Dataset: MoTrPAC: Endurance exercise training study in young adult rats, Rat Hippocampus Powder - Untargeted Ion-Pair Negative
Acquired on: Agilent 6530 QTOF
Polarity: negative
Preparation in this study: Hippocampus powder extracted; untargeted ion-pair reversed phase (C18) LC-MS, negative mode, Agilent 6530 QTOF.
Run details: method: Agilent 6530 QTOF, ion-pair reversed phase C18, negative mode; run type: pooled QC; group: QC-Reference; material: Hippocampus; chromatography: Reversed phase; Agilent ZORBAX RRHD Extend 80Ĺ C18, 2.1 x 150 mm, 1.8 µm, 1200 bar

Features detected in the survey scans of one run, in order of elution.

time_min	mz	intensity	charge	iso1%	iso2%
7.03	752.985	9.0e2	-	-	-
7.03	698.947	7.6e2	-	-	-
7.03	740.948	6.8e2	-	-	-
7.03	822.940	6.0e2	-	-	-
7.05	131.945	1.4e3	-	-	-
7.05	710.993	1.1e3	-	-	-
7.05	562.022	6.2e2	-	-	-
7.07	640.944	1.2e3	-	-	-
7.07	572.993	1.1e3	-	-	-
7.07	700.931	7.1e2	-	-	-
7.08	556.965	8.8e2	-	-	-
7.08	638.970	8.1e2	-	-	-
7.08	675.021	7.5e2	-	-	-
7.08	670.976	6.8e2	1	54	-
7.10	622.973	1.6e3	-	-	-
7.10	516.956	1.5e3	1	34	-
7.10	340.994	1.3e3	-	-	-
7.10	686.966	1.1e3	-	-	-
7.10	646.951	7.8e2	-	-	-
7.10	416.982	7.2e2	-	-	-
7.10	788.950	6.4e2	-	-	-
7.12	662.989	1.5e3	-	-	-
7.12	593.023	1.3e3	-	-	-
7.12	545.014	9.6e2	-	-	-
7.12	728.965	7.9e2	-	-	-
7.13	600.955	1.2e3	-	-	-
7.13	506.005	1.1e3	-	-	-
7.13	764.943	7.8e2	-	-	-
7.13	484.971	6.8e2	-	-	-
7.13	581.995	6.4e2	-	-	-
7.15	115.921	1.2e3	-	-	-
7.15	846.940	7.1e2	-	-	-
7.15	702.928	6.7e2	-	-	-
7.17	662.603	1.5e3	-	-	-
7.17	468.130	1.2e3	-	-	-
7.17	820.091	1.0e3	-	-	-
7.17	954.615	9.8e2	-	-	-
7.17	117.929	7.8e2	-	-	-
7.17	892.119	7.4e2	-	-	-
7.18	1005.149	2.2e3	-	-	-
